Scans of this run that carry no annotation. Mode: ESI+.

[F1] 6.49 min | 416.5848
414.350:100 297.275:73 298.268:61 96.087:56 341.871:56 397.379:50 382.698:44 165.161:40 295.292:40 229.134:39

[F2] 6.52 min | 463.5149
461.243:100 97.067:66 236.958:66 258.142:65 419.311:65 166.209:60 312.147:58 437.222:58 231.056:57 444.345:57

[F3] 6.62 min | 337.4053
153.021:100 317.212:78 164.109:61 181.166:60 335.213:60 335.252:60 132.925:58 277.222:54 105.066:52 270.986:48

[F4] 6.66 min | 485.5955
359.205:100 189.135:56 400.163:53 291.236:49 407.179:49 450.214:49 393.216:47 442.332:45 131.070:44 440.318:44

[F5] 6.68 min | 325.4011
273.139:100 241.222:90 305.239:90 289.213:85 285.272:77 238.056:72 323.143:72 323.173:71 265.048:64 295.788:57

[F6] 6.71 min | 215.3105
173.991:100 173.928:57 155.810:49 199.116:40 94.930:32

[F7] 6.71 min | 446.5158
404.935:100 438.746:98 265.152:94 444.343:90 420.203:88 315.008:86 400.168:86 226.955:84 242.120:84 390.196:82

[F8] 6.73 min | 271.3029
112.073:100 115.965:93 156.071:93 227.196:91 235.219:83 132.989:76 135.007:65 166.841:11

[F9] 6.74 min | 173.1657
95.991:100 131.927:96 144.995:90 158.114:78

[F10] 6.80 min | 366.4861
340.239:100 193.116:76 280.109:64 221.988:52 275.228:51 364.166:48 311.827:46 182.986:33 322.121:8

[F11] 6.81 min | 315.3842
105.033:100 203.914:90 313.234:74 175.203:69 268.979:69 299.247:69 163.022:65 232.978:55 257.145:53 205.902:45

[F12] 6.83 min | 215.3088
205.081:100 183.096:93 201.910:90 197.188:87 213.136:83 157.102:73 185.091:57 207.917:52

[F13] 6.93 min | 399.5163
311.292:100 320.284:28 367.174:25 123.119:24 312.772:24 309.025:24 356.298:23 356.685:23 381.161:23 332.949:23

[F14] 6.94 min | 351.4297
349.241:100 331.303:84 191.954:77 293.199:77 309.274:77 295.278:75 349.298:74 128.157:68 220.181:65 315.124:65

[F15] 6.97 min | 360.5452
299.292:100 217.199:88 175.150:87 215.187:87 119.087:83 131.096:83 318.290:80 109.100:72 158.973:68 358.202:68

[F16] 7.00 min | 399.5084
311.289:100 363.805:90 239.120:79 397.204:70 360.348:67 383.337:63 254.235:61 312.300:60 187.964:57 397.179:54

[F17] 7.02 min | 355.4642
353.264:100 331.301:95 340.361:77 117.071:62 285.278:60 294.186:58 268.014:55 295.277:55 337.263:54 353.294:50

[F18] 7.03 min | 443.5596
426.768:100 441.260:80 328.305:75 421.506:74 360.216:72 382.301:72 207.170:69 337.164:69 256.234:66 302.884:66

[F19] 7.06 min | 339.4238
279.151:100 227.108:77 132.984:69 337.200:62 241.216:55 134.102:52 132.043:50

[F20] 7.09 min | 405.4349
325.269:100 326.268:38 260.166:22 285.254:22 276.193:21 327.266:21 276.037:21 219.812:18 337.204:18 287.153:17

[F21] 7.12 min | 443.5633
371.734:100 397.910:96 367.690:94 401.817:94 346.693:87 155.138:85 293.172:85 241.185:83 377.348:79 328.737:77

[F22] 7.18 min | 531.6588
221.135:100 168.104:84 529.369:79 510.525:75 267.971:73 500.307:73 210.115:62 105.113:60 352.425:59 107.897:56

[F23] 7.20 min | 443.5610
442.057:100 441.330:90 377.094:87 433.809:87 101.059:80 311.054:78 331.912:77 439.484:77 311.288:73 273.060:72

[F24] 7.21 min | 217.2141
184.110:100 129.008:98 129.038:83 115.063:78 105.990:62 175.029:59 99.027:53 215.123:52 129.114:43 154.925:29

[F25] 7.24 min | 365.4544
184.945:100 363.327:84 260.982:70 363.054:70 251.122:67 279.154:65 325.207:65 363.247:60 363.160:44 251.213:30

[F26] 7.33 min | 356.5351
338.342:100 339.347:46 321.318:33 307.178:25 338.396:22 264.245:21 233.224:20 131.000:19 135.004:17 280.256:17

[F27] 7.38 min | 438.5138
244.214:100 378.331:98 312.193:94 321.237:90 300.871:84 305.246:80 418.041:80 419.323:80 327.080:75 430.768:71

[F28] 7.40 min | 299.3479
111.079:100 239.230:93 279.227:88 253.242:78 258.273:78 297.241:73 238.223:71 223.224:68 280.795:66 220.210:64

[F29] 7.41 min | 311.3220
161.094:100 135.042:64 257.244:34 150.065:33 309.155:32 253.153:31 237.084:30 91.050:29 147.043:29 121.088:29

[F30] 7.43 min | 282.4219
243.231:100 265.249:57 135.117:40 199.925:36 261.242:36 149.127:33 240.221:32 239.846:31 247.243:31 184.169:27

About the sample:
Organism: Homo sapiens
MS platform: maXis
Preparation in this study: Moist swabs (50% ethanol), extracted in ethanol-water (1:1); reverse-phase C18 LC, ESI positive, Bruker maXis Impact MS/MS.
This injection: extract: ethanol-water (1:1); material: skin swab; method: electrospray ionization (positive), C18 reverse phase, maXis Impact; clinical group: healthy
Dataset: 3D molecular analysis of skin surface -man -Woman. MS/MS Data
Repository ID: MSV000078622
